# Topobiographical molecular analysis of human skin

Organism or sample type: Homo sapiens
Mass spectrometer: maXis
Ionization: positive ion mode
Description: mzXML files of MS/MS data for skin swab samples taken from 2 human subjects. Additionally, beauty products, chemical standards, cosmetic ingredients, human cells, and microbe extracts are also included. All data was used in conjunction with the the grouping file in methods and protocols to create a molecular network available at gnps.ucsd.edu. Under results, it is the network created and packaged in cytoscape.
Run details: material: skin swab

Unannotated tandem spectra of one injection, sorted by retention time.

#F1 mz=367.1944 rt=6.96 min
- 98.970 = 456
- 99.985 = 519
- 115.969 = 477
- 119.080 = 477
- 126.981 = 477
- 128.988 = 539
- 131.002 = 560
- 138.980 = 456
- 154.998 = 477
- 160.950 = 477
- 170.994 = 456
- 203.024 = 581
- 285.130 = 1245
- 303.145 = 1100
- 305.138 = 560
- 321.004 = 477
- 321.158 = 1743
- 339.166 = 954
- 343.181 = 519
- 346.174 = 498
- 365.136 = 9999
- 365.265 = 1681

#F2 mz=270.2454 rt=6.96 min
- 95.083 = 403
- 103.076 = 464
- 109.099 = 403
- 123.115 = 464
- 211.204 = 1699
- 229.216 = 9999
- 230.219 = 2347
- 247.227 = 2347
- 248.231 = 599

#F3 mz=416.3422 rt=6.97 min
- 188.129 = 9999
- 189.131 = 923
- 206.138 = 2849
- 207.137 = 516
- 232.066 = 423
- 286.272 = 1189
- 336.163 = 423

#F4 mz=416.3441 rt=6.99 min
- 119.085 = 514
- 169.104 = 476
- 188.129 = 9999
- 189.131 = 933
- 206.137 = 2629
- 221.868 = 400
- 318.714 = 400
- 398.315 = 609
- 399.328 = 400
- 413.312 = 419

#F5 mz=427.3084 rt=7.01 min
- 124.123 = 897
- 147.116 = 833
- 195.062 = 641
- 217.204 = 609
- 235.208 = 609
- 243.199 = 673
- 256.233 = 673
- 276.942 = 609
- 281.144 = 897
- 324.329 = 513
- 333.883 = 609
- 343.214 = 673
- 383.359 = 705
- 387.163 = 801
- 425.302 = 481
- 427.303 = 9999

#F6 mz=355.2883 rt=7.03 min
- 151.109 = 6664
- 151.144 = 5832
- 187.106 = 5554
- 199.190 = 5554
- 213.171 = 5277
- 215.039 = 5277
- 245.225 = 4442
- 269.056 = 6390
- 281.237 = 6109
- 285.175 = 5832
- 312.171 = 5554
- 331.302 = 9999
- 332.301 = 5277
- 335.184 = 6664
- 349.313 = 5832
- 352.984 = 5277
- 353.273 = 6390

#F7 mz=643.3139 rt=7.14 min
- 124.078 = 793
- 161.061 = 538
- 163.073 = 567
- 165.021 = 567
- 219.190 = 567
- 241.179 = 595
- 270.254 = 567
- 291.159 = 538
- 293.181 = 623
- 305.140 = 538
- 306.144 = 652
- 309.145 = 567
- 311.286 = 538
- 324.164 = 623
- 333.145 = 9999
- 334.148 = 1332
- 350.274 = 963
- 387.097 = 623
- 439.210 = 623
- 562.374 = 1020
- 563.362 = 1246
- 641.310 = 595

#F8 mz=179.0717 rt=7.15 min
- 105.072 = 442
- 118.039 = 1114
- 133.064 = 1033
- 161.060 = 9999
- 162.063 = 1918
- 179.075 = 885

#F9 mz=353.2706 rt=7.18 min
- 98.970 = 260
- 126.985 = 347
- 128.973 = 260
- 132.996 = 260
- 140.993 = 285
- 156.037 = 260
- 159.011 = 260
- 168.978 = 272
- 195.173 = 260
- 199.026 = 1015
- 212.214 = 260
- 217.035 = 631
- 218.041 = 272
- 240.050 = 260
- 253.054 = 297
- 295.282 = 260
- 309.133 = 297
- 313.176 = 606
- 313.290 = 309
- 314.176 = 285
- 351.243 = 408
- 353.267 = 9999

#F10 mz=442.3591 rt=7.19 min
- 124.074 = 653
- 170.119 = 625
- 188.098 = 486
- 188.129 = 9999
- 189.133 = 1042
- 206.139 = 1792
- 207.139 = 750
- 312.196 = 458
- 312.289 = 431
- 442.356 = 3415

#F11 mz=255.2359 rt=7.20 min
- 95.085 = 1393
- 107.087 = 1339
- 109.101 = 2661
- 111.116 = 1517
- 121.101 = 3125
- 123.117 = 1857
- 125.095 = 2232
- 129.089 = 1999
- 135.116 = 4284
- 137.133 = 2536
- 139.112 = 3357
- 143.108 = 1339
- 149.132 = 5019
- 153.128 = 3017
- 163.148 = 4519
- 167.142 = 1678
- 177.163 = 2179
- 181.158 = 2053
- 219.211 = 9999
- 220.214 = 1964
- 237.221 = 4589
- 238.224 = 1786

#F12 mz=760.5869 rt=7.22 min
- 133.086 = 947
- 145.013 = 782
- 161.051 = 823
- 202.858 = 947
- 205.152 = 782
- 213.165 = 987
- 221.140 = 1645
- 221.160 = 823
- 235.034 = 864
- 235.135 = 864
- 242.152 = 1152
- 291.204 = 823
- 313.215 = 905
- 327.214 = 823
- 329.216 = 782
- 452.344 = 823
- 470.282 = 947
- 488.226 = 905
- 743.538 = 1317
- 744.568 = 1276
- 745.364 = 947
- 760.576 = 9999

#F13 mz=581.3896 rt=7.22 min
- 103.056 = 818
- 133.065 = 2278
- 137.060 = 997
- 141.111 = 818
- 146.095 = 1032
- 161.059 = 5195
- 162.064 = 2064
- 179.070 = 9999
- 179.106 = 783
- 180.074 = 818
- 181.082 = 712
- 190.121 = 783
- 249.182 = 890
- 266.151 = 818
- 276.159 = 712
- 281.170 = 783
- 291.193 = 1921
- 292.200 = 1388
- 304.252 = 676
- 493.335 = 747
- 495.081 = 676
- 514.330 = 747

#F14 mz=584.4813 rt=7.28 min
- 133.088 = 909
- 143.000 = 956
- 147.116 = 956
- 161.124 = 1052
- 177.113 = 1627
- 178.112 = 1005
- 218.939 = 956
- 227.164 = 1052
- 265.163 = 1196
- 269.098 = 956
- 285.277 = 1100
- 327.203 = 956
- 329.197 = 956
- 329.304 = 1005
- 360.181 = 956
- 372.222 = 1005
- 399.250 = 1052
- 401.191 = 956
- 409.790 = 956
- 533.524 = 1052
- 567.446 = 9999
- 568.448 = 1962

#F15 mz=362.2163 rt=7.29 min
- 92.048 = 540
- 104.050 = 1028
- 105.033 = 1388
- 117.071 = 514
- 163.074 = 3059
- 164.079 = 874
- 166.075 = 540
- 177.070 = 1337
- 178.078 = 848
- 179.074 = 514
- 180.088 = 565
- 203.075 = 3008
- 204.080 = 2673
- 205.083 = 925
- 206.093 = 900
- 232.077 = 4987
- 233.077 = 951
- 234.206 = 514
- 244.099 = 514
- 250.086 = 9999
- 252.090 = 1080
- 317.207 = 797

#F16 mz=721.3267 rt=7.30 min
- 105.034 = 1693
- 111.044 = 787
- 133.086 = 866
- 144.079 = 1221
- 168.105 = 906
- 177.090 = 1260
- 177.111 = 866
- 178.094 = 1063
- 208.139 = 827
- 233.178 = 984
- 240.922 = 787
- 283.064 = 827
- 299.070 = 1417
- 302.679 = 1023
- 361.220 = 1142
- 365.138 = 1142
- 376.380 = 866
- 378.199 = 1299
- 411.922 = 945
- 663.877 = 906
- 719.522 = 1339
- 721.320 = 9999

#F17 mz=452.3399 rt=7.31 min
- 135.119 = 1102
- 319.268 = 866
- 334.253 = 945
- 339.226 = 1260
- 362.210 = 906
- 369.248 = 748
- 369.300 = 1456
- 370.293 = 1142
- 370.655 = 1102
- 374.120 = 787
- 385.190 = 1575
- 394.288 = 787
- 408.343 = 748
- 450.261 = 787
- 452.336 = 9999

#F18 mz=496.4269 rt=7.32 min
- 133.086 = 1119
- 135.121 = 584
- 166.096 = 560
- 177.111 = 1629
- 211.127 = 632
- 221.139 = 1241
- 233.121 = 608
- 239.148 = 803
- 241.274 = 584
- 243.252 = 560
- 283.175 = 3869
- 285.279 = 1046
- 326.297 = 560
- 329.304 = 779
- 335.013 = 584
- 391.326 = 608
- 411.184 = 560
- 414.286 = 584
- 435.378 = 803
- 479.393 = 9999
- 480.398 = 3017
- 481.397 = 1070

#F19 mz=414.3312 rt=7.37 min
- 145.104 = 1965
- 233.075 = 2054
- 271.157 = 1697
- 414.328 = 9999

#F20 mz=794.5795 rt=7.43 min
- 133.088 = 1788
- 177.113 = 1258
- 247.140 = 1258
- 283.263 = 1722
- 285.004 = 1325
- 292.834 = 1325
- 331.215 = 1590
- 365.149 = 1457
- 443.395 = 1457
- 492.881 = 1325
- 517.311 = 1325
- 527.225 = 1258
- 660.466 = 1391
- 714.370 = 1590
- 734.360 = 1457
- 749.664 = 1457
- 778.643 = 1523
- 782.513 = 1258
- 790.616 = 1192
- 791.622 = 1192
- 794.570 = 9999

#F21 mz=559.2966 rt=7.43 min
- 118.048 = 619
- 147.044 = 681
- 194.973 = 805
- 267.005 = 898
- 269.186 = 774
- 280.095 = 743
- 285.249 = 743
- 297.215 = 650
- 356.223 = 959
- 439.342 = 619
- 455.338 = 557
- 472.155 = 588
- 479.332 = 836
- 480.427 = 1455
- 481.438 = 836
- 498.835 = 774
- 501.080 = 836
- 506.345 = 681
- 514.795 = 712
- 556.306 = 588
- 556.435 = 650
- 559.289 = 9999

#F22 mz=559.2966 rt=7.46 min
- 123.084 = 299
- 142.939 = 456
- 151.033 = 504
- 173.987 = 299
- 195.061 = 551
- 233.154 = 346
- 239.167 = 315
- 240.155 = 410
- 260.888 = 362
- 271.206 = 299
- 284.082 = 299
- 299.251 = 331
- 305.918 = 299
- 325.201 = 283
- 341.070 = 331
- 359.212 = 362
- 365.196 = 378
- 367.279 = 346
- 457.342 = 346
- 480.412 = 331
- 543.397 = 299
- 559.290 = 9999

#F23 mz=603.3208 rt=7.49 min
- 142.937 = 735
- 151.039 = 604
- 161.111 = 656
- 214.145 = 761
- 235.074 = 577
- 239.090 = 630
- 243.091 = 499
- 246.915 = 499
- 255.966 = 577
- 287.143 = 499
- 289.956 = 577
- 312.298 = 551
- 325.218 = 525
- 455.345 = 604
- 479.342 = 551
- 483.360 = 1128
- 523.357 = 682
- 524.366 = 735
- 524.454 = 997
- 526.469 = 604
- 530.109 = 630
- 603.314 = 9999

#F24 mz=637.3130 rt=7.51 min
- 109.062 = 769
- 116.084 = 734
- 125.095 = 769
- 145.097 = 769
- 147.094 = 909
- 147.118 = 699
- 175.019 = 874
- 193.035 = 734
- 227.045 = 734
- 260.995 = 734
- 283.265 = 734
- 313.127 = 734
- 337.023 = 1678
- 367.153 = 769
- 393.086 = 1294
- 466.199 = 769
- 469.144 = 874
- 471.692 = 734
- 581.243 = 4091
- 582.246 = 1468
- 634.504 = 909
- 637.304 = 9999

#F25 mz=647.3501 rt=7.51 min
- 107.008 = 564
- 144.105 = 490
- 151.036 = 515
- 195.056 = 539
- 199.056 = 515
- 237.074 = 515
- 239.086 = 1274
- 248.897 = 515
- 260.881 = 564
- 265.102 = 539
- 287.149 = 539
- 310.126 = 564
- 393.288 = 539
- 523.343 = 662
- 527.388 = 3457
- 528.400 = 735
- 529.396 = 1127
- 543.383 = 711
- 568.469 = 809
- 586.418 = 515
- 607.435 = 539
- 647.342 = 9999

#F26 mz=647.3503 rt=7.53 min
- 111.044 = 496
- 142.935 = 496
- 199.098 = 474
- 239.087 = 496
- 264.245 = 496
- 280.161 = 474
- 283.104 = 646
- 291.193 = 496
- 355.158 = 453
- 371.778 = 453
- 401.247 = 496
- 445.335 = 474
- 527.391 = 1207
- 528.391 = 603
- 529.404 = 560
- 532.414 = 453
- 543.386 = 646
- 564.047 = 517
- 568.462 = 1056
- 622.235 = 474
- 645.406 = 582
- 647.341 = 9999

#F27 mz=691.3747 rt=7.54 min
- 133.088 = 1903
- 145.102 = 2190
- 164.822 = 3333
- 212.142 = 1903
- 216.072 = 2190
- 252.160 = 2284
- 267.158 = 2284
- 275.218 = 2475
- 287.153 = 2284
- 309.127 = 2761
- 311.125 = 2094
- 365.140 = 2190
- 383.184 = 1999
- 407.348 = 1903
- 476.116 = 1999
- 568.480 = 2094
- 571.419 = 9999
- 572.419 = 4474
- 628.818 = 2094
- 656.247 = 1999
- 689.348 = 1999
- 689.431 = 1999

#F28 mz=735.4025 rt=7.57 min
- 117.091 = 3030
- 151.031 = 3183
- 173.159 = 3183
- 175.134 = 3333
- 233.175 = 3486
- 239.148 = 3030
- 265.108 = 2878
- 271.907 = 2878
- 365.141 = 4091
- 375.275 = 2425
- 421.284 = 3030
- 571.433 = 2425
- 615.448 = 9999
- 616.439 = 3030
- 616.524 = 2878
- 617.448 = 2425
- 633.449 = 3183
- 634.476 = 4849
- 635.478 = 1969
- 656.500 = 4394
- 733.469 = 2272

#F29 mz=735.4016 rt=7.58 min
- 173.114 = 748
- 213.171 = 592
- 241.197 = 810
- 261.103 = 592
- 283.112 = 405
- 300.187 = 592
- 309.127 = 529
- 411.297 = 592
- 507.325 = 623
- 591.344 = 623
- 612.498 = 592
- 615.444 = 3396
- 616.440 = 1339
- 630.080 = 779
- 634.456 = 1215
- 635.464 = 405
- 655.491 = 592
- 735.395 = 9999

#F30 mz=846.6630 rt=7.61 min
- 117.093 = 619
- 173.154 = 2242
- 233.169 = 679
- 278.109 = 619
- 289.234 = 1121
- 295.199 = 914
- 313.204 = 885
- 314.223 = 619
- 331.211 = 1091
- 432.937 = 708
- 511.359 = 679
- 522.324 = 856
- 529.363 = 708
- 549.318 = 679
- 569.451 = 708
- 721.507 = 1091
- 759.495 = 679
- 765.547 = 649
- 772.513 = 679
- 807.687 = 737
- 829.630 = 1003
- 846.653 = 9999

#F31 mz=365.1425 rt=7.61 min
- 127.144 = 9544
- 145.102 = 9999
- 243.093 = 8633
- 323.256 = 9088

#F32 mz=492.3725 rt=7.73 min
- 117.089 = 424
- 123.124 = 374
- 129.077 = 374
- 133.086 = 603
- 170.096 = 391
- 176.152 = 424
- 188.100 = 554
- 195.134 = 342
- 199.129 = 391
- 209.138 = 374
- 210.114 = 391
- 221.146 = 407
- 225.256 = 391
- 230.198 = 342
- 239.145 = 391
- 243.150 = 342
- 322.184 = 374
- 362.222 = 424
- 373.213 = 391
- 383.223 = 374
- 439.345 = 603
- 492.366 = 9999

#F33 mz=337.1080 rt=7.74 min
- 189.005 = 461
- 200.033 = 576
- 242.053 = 547
- 265.267 = 576
- 335.256 = 461
- 337.104 = 9999

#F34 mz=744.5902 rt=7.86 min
- 173.154 = 1484
- 177.116 = 727
- 178.115 = 727
- 214.153 = 879
- 231.198 = 879
- 237.084 = 666
- 241.194 = 757
- 243.187 = 697
- 283.261 = 818
- 290.881 = 848
- 293.198 = 727
- 329.065 = 697
- 337.113 = 939
- 367.279 = 788
- 483.406 = 727
- 490.363 = 757
- 521.397 = 666
- 727.555 = 1515
- 728.556 = 697
- 742.514 = 666
- 742.750 = 666
- 744.583 = 9999

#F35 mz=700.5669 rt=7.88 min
- 107.969 = 3388
- 121.085 = 3065
- 148.048 = 3225
- 153.167 = 3388
- 177.108 = 3065
- 193.082 = 3388
- 243.147 = 3548
- 251.132 = 3710
- 255.165 = 3548
- 263.195 = 3065
- 265.163 = 6775
- 299.151 = 3065
- 314.304 = 3225
- 343.152 = 3065
- 357.340 = 3710
- 481.371 = 3225
- 639.489 = 3548
- 683.530 = 9999
- 684.535 = 3065
- 684.599 = 3065
- 685.531 = 4354
- 698.559 = 3388

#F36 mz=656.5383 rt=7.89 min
- 133.088 = 1295
- 177.110 = 1223
- 221.145 = 1043
- 255.238 = 756
- 265.162 = 899
- 269.288 = 756
- 271.278 = 863
- 282.251 = 720
- 313.309 = 1007
- 327.210 = 863
- 328.185 = 684
- 365.137 = 1330
- 421.713 = 684
- 425.272 = 756
- 570.548 = 720
- 590.633 = 720
- 618.530 = 792
- 638.617 = 792
- 639.500 = 4389
- 640.506 = 1835
- 654.918 = 863
- 656.530 = 9999

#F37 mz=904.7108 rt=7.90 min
- 115.108 = 3087
- 173.015 = 2793
- 173.154 = 9999
- 185.080 = 2940
- 231.196 = 7497
- 249.196 = 3234
- 285.168 = 3676
- 289.236 = 3087
- 306.865 = 2793
- 353.212 = 2793
- 365.130 = 3087
- 367.256 = 2940
- 391.888 = 3529
- 422.039 = 2940
- 442.821 = 3234
- 491.332 = 2940
- 548.865 = 2940
- 740.043 = 2940
- 815.097 = 2940
- 887.672 = 3821
- 898.023 = 3529
- 902.661 = 6174

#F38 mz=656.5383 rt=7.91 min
- 111.115 = 571
- 117.092 = 630
- 133.086 = 1261
- 177.110 = 691
- 183.208 = 601
- 208.144 = 571
- 211.089 = 601
- 221.139 = 630
- 253.136 = 630
- 265.165 = 721
- 296.198 = 601
- 312.853 = 810
- 371.214 = 630
- 389.153 = 601
- 398.147 = 601
- 415.249 = 1742
- 488.832 = 630
- 518.387 = 630
- 639.509 = 3032
- 640.510 = 1382
- 653.498 = 601
- 656.530 = 9999

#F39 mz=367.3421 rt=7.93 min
- 95.086 = 807
- 108.961 = 702
- 109.102 = 807
- 111.119 = 877
- 145.100 = 491
- 159.109 = 702
- 176.902 = 666
- 189.004 = 702
- 201.007 = 666
- 227.059 = 702
- 238.043 = 666
- 247.237 = 702
- 261.264 = 702
- 265.273 = 702
- 273.253 = 666
- 280.258 = 666
- 313.279 = 737
- 365.137 = 9999
- 365.269 = 702

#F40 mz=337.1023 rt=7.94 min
- 119.091 = 839
- 137.099 = 671
- 206.985 = 638
- 337.105 = 9999

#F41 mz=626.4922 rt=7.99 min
- 80.936 = 817
- 161.089 = 1478
- 177.108 = 1439
- 177.161 = 934
- 181.088 = 895
- 205.105 = 973
- 225.059 = 1050
- 249.129 = 817
- 267.168 = 856
- 269.865 = 778
- 274.984 = 778
- 310.281 = 934
- 371.231 = 895
- 372.107 = 778
- 386.085 = 856
- 391.357 = 895
- 466.216 = 856
- 581.464 = 1089
- 609.459 = 1750
- 623.333 = 2490
- 624.338 = 2802
- 626.485 = 9999

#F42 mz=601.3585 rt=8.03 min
- 103.058 = 876
- 105.070 = 634
- 118.078 = 604
- 135.044 = 5224
- 136.049 = 695
- 151.113 = 725
- 161.063 = 906
- 161.097 = 9999
- 162.099 = 1813
- 172.148 = 695
- 215.176 = 665
- 219.140 = 634
- 239.106 = 1510
- 259.079 = 634
- 269.111 = 846
- 295.171 = 2145
- 296.176 = 1057
- 362.263 = 604
- 460.251 = 604
- 558.154 = 634
- 560.115 = 604
- 591.213 = 604

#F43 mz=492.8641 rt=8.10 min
- 115.113 = 3859
- 173.152 = 4211
- 175.136 = 2807
- 185.129 = 2018
- 185.151 = 2018
- 214.149 = 2018
- 232.184 = 2106
- 233.175 = 2018
- 241.194 = 2018
- 243.177 = 3772
- 269.728 = 2192
- 272.192 = 4123
- 289.242 = 3071
- 298.739 = 2106
- 425.387 = 2280
- 481.877 = 5175
- 482.368 = 3596
- 482.864 = 2280
- 484.345 = 9999
- 484.852 = 7631
- 490.389 = 3772
- 492.861 = 3859

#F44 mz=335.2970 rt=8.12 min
- 105.032 = 6772
- 115.058 = 9999
- 150.062 = 6450
- 205.933 = 6450
- 219.973 = 7094
- 269.878 = 6127
- 274.829 = 6127

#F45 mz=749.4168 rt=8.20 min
- 129.987 = 693
- 159.114 = 660
- 173.149 = 660
- 174.155 = 660
- 184.113 = 759
- 214.113 = 759
- 228.163 = 858
- 232.184 = 759
- 298.739 = 726
- 309.131 = 825
- 348.291 = 759
- 409.401 = 660
- 414.821 = 825
- 430.318 = 990
- 456.213 = 693
- 480.394 = 1122
- 629.457 = 1584
- 630.464 = 1387
- 631.475 = 1122
- 648.480 = 1089
- 658.612 = 726
- 749.412 = 9999

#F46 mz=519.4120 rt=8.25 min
- 115.113 = 2190
- 116.115 = 1460
- 117.091 = 1167
- 173.152 = 4050
- 175.129 = 1350
- 185.137 = 985
- 214.155 = 1350
- 231.198 = 1642
- 243.173 = 2300
- 251.189 = 1387
- 270.212 = 1387
- 272.202 = 1533
- 272.700 = 1387
- 289.240 = 1423
- 298.744 = 1022
- 347.294 = 1131
- 510.891 = 7446
- 511.394 = 7953
- 511.893 = 2553
- 513.370 = 5512
- 513.872 = 3723
- 519.406 = 9999

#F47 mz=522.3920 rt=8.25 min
- 115.113 = 1401
- 173.154 = 3218
- 214.157 = 1969
- 231.194 = 2272
- 243.174 = 3142
- 270.223 = 1477
- 289.233 = 1363
- 298.740 = 1212
- 301.213 = 1591
- 311.293 = 1325
- 327.775 = 1098
- 405.321 = 1136
- 510.892 = 5300
- 511.393 = 4657
- 511.897 = 2612
- 513.372 = 9999
- 513.873 = 4696
- 514.382 = 1515
- 514.876 = 1401
- 519.408 = 3634
- 519.908 = 2990
- 520.411 = 1401

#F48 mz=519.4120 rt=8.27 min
- 115.112 = 3022
- 117.090 = 730
- 173.153 = 4873
- 174.157 = 798
- 175.134 = 1273
- 214.152 = 781
- 231.195 = 2071
- 241.199 = 1629
- 269.720 = 1715
- 272.198 = 1443
- 298.741 = 1069
- 299.246 = 1511
- 301.215 = 1222
- 327.763 = 934
- 347.280 = 951
- 510.891 = 9999
- 511.395 = 5468
- 511.894 = 2054
- 513.371 = 3310
- 513.874 = 1902
- 514.369 = 1391
- 519.406 = 8554

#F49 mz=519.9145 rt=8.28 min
- 115.110 = 1711
- 117.092 = 1252
- 173.152 = 2442
- 174.161 = 918
- 231.197 = 1775
- 233.175 = 731
- 243.181 = 1587
- 251.184 = 710
- 269.720 = 2546
- 272.196 = 1649
- 298.740 = 1399
- 301.218 = 710
- 327.763 = 710
- 347.277 = 1315
- 510.891 = 9999
- 511.392 = 6723
- 511.898 = 2922
- 512.391 = 1252
- 513.370 = 5449
- 513.866 = 1878
- 514.370 = 814
- 519.909 = 1775

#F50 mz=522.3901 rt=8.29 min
- 115.112 = 3525
- 173.153 = 6160
- 175.134 = 1540
- 214.155 = 1814
- 231.196 = 2362
- 243.174 = 1609
- 269.722 = 2122
- 270.222 = 1540
- 298.739 = 1438
- 299.251 = 1609
- 301.211 = 2122
- 330.239 = 1814
- 510.893 = 5580
- 511.394 = 6605
- 511.894 = 4210
- 513.370 = 2465
- 513.870 = 5820
- 514.403 = 1506
- 519.407 = 7670
- 519.912 = 5955
- 520.410 = 2533
- 522.384 = 9999

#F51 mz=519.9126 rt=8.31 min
- 115.114 = 1673
- 173.150 = 5175
- 175.131 = 1362
- 185.140 = 1050
- 231.192 = 1789
- 233.174 = 1089
- 250.222 = 1128
- 269.715 = 1478
- 270.707 = 1089
- 289.234 = 1401
- 291.208 = 1401
- 298.740 = 1012
- 299.743 = 1556
- 301.715 = 1050
- 510.890 = 9999
- 511.390 = 4162
- 511.901 = 1128
- 512.395 = 1362
- 513.371 = 5136
- 513.873 = 3735
- 514.365 = 1439
- 519.912 = 4785

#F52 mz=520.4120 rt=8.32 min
- 115.113 = 2714
- 173.156 = 6190
- 174.158 = 1238
- 231.196 = 2191
- 233.180 = 1571
- 243.175 = 1524
- 269.718 = 2808
- 272.192 = 1761
- 298.738 = 3761
- 299.240 = 2380
- 301.729 = 1429
- 405.329 = 1857
- 484.332 = 1285
- 510.892 = 9999
- 511.394 = 8140
- 511.895 = 2333
- 512.400 = 2048
- 513.370 = 4905
- 513.870 = 4237
- 514.373 = 3333
- 517.324 = 1381
- 520.404 = 2191

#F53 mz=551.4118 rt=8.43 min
- 115.111 = 2071
- 117.093 = 2171
- 173.155 = 2980
- 174.158 = 1313
- 175.135 = 1363
- 231.197 = 2677
- 241.198 = 1464
- 270.211 = 1313
- 301.218 = 2374
- 359.755 = 2222
- 425.321 = 1515
- 539.501 = 1414
- 539.918 = 5605
- 540.414 = 6463
- 540.919 = 4897
- 542.889 = 1616
- 543.399 = 2525
- 548.426 = 6160
- 548.502 = 1464
- 548.925 = 5200
- 549.427 = 1868
- 551.407 = 9999

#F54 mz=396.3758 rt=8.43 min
- 91.058 = 2054
- 106.947 = 2142
- 107.965 = 2231
- 111.115 = 3750
- 119.086 = 2142
- 128.063 = 2054
- 129.066 = 2321
- 130.073 = 2054
- 131.084 = 3124
- 133.101 = 3482
- 135.118 = 2054
- 145.100 = 3214
- 146.109 = 2231
- 168.072 = 2231
- 173.130 = 2054
- 194.945 = 2054
- 213.159 = 2054
- 226.900 = 2054
- 275.304 = 2410
- 315.296 = 3124
- 394.298 = 2321
- 396.372 = 9999

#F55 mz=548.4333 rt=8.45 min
- 115.110 = 1294
- 117.089 = 518
- 173.155 = 2971
- 175.134 = 668
- 231.197 = 1608
- 233.172 = 599
- 243.175 = 545
- 255.163 = 668
- 269.717 = 1172
- 272.197 = 558
- 298.742 = 1322
- 299.244 = 668
- 327.762 = 1158
- 347.280 = 654
- 539.914 = 9999
- 540.415 = 7504
- 540.917 = 2289
- 541.416 = 967
- 542.386 = 1948
- 542.889 = 1798
- 543.398 = 1076
- 548.427 = 9208

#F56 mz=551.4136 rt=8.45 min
- 115.111 = 3709
- 117.093 = 1379
- 173.154 = 3404
- 231.195 = 2024
- 243.173 = 1717
- 269.716 = 2115
- 270.221 = 1104
- 285.141 = 981
- 289.238 = 1043
- 298.743 = 1655
- 330.239 = 1564
- 539.911 = 7418
- 540.416 = 4721
- 540.916 = 2269
- 541.423 = 1319
- 542.392 = 5243
- 542.894 = 2912
- 543.391 = 2024
- 548.425 = 6561
- 548.503 = 1748
- 548.927 = 9999
- 549.426 = 4291

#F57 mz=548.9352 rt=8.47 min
- 115.111 = 1612
- 117.090 = 1732
- 173.153 = 3327
- 175.129 = 779
- 214.154 = 762
- 231.197 = 2028
- 233.174 = 1421
- 241.199 = 745
- 243.176 = 2183
- 269.720 = 1334
- 272.194 = 1213
- 298.741 = 987
- 327.761 = 728
- 328.260 = 711
- 347.276 = 849
- 539.916 = 9999
- 540.415 = 8576
- 540.916 = 2427
- 542.393 = 3881
- 542.895 = 3795
- 543.389 = 1664
- 548.930 = 7796

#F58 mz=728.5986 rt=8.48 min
- 133.086 = 495
- 176.091 = 495
- 184.886 = 573
- 185.110 = 703
- 189.040 = 677
- 227.127 = 599
- 265.964 = 547
- 272.212 = 833
- 323.288 = 547
- 337.104 = 1224
- 385.373 = 1459
- 413.263 = 521
- 415.242 = 573
- 518.523 = 573
- 561.877 = 521
- 588.881 = 599
- 663.484 = 521
- 711.560 = 2291
- 712.570 = 625
- 713.571 = 599
- 726.686 = 573
- 728.591 = 9999

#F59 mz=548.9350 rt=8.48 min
- 115.112 = 3307
- 117.091 = 1388
- 173.154 = 2643
- 214.157 = 591
- 231.196 = 842
- 233.173 = 871
- 269.722 = 1758
- 272.199 = 975
- 298.742 = 561
- 299.740 = 620
- 301.217 = 1078
- 327.759 = 827
- 356.788 = 916
- 422.346 = 635
- 539.913 = 6613
- 540.414 = 7325
- 540.915 = 1890
- 542.391 = 3914
- 542.445 = 650
- 542.891 = 945
- 543.393 = 1167
- 548.929 = 9999

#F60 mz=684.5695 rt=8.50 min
- 133.083 = 778
- 177.114 = 636
- 209.078 = 848
- 217.137 = 671
- 221.139 = 778
- 277.214 = 707
- 350.177 = 707
- 351.256 = 671
- 415.230 = 671
- 415.260 = 565
- 420.204 = 778
- 433.806 = 813
- 465.371 = 671
- 492.024 = 742
- 499.554 = 671
- 606.838 = 671
- 665.472 = 636
- 667.534 = 3462
- 668.541 = 3144
- 669.278 = 707
- 682.577 = 778
- 684.563 = 9999

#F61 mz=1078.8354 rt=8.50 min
- 157.124 = 5431
- 173.156 = 9999
- 175.132 = 7712
- 231.076 = 7712
- 231.195 = 5717
- 249.198 = 6288
- 315.192 = 5717
- 484.219 = 5431
- 518.980 = 6003
- 925.137 = 5431
- 983.620 = 5431

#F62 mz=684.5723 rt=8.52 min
- 133.089 = 3381
- 167.101 = 1511
- 178.165 = 1511
- 221.135 = 2087
- 226.963 = 1511
- 237.902 = 2231
- 249.166 = 1655
- 253.285 = 2087
- 265.164 = 2446
- 299.275 = 1439
- 341.345 = 3237
- 353.224 = 1511
- 371.233 = 1583
- 386.383 = 1583
- 388.189 = 1583
- 402.144 = 1511
- 415.252 = 2374
- 533.345 = 2087
- 664.431 = 2014
- 667.540 = 9999
- 668.542 = 5322
- 669.534 = 2231

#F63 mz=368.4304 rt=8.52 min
- 112.087 = 3240
- 116.981 = 3098
- 119.089 = 2817
- 142.074 = 2675
- 247.052 = 2675
- 286.116 = 2675
- 323.155 = 2675
- 324.329 = 4648
- 353.949 = 2957
- 365.134 = 3098
- 366.143 = 9999
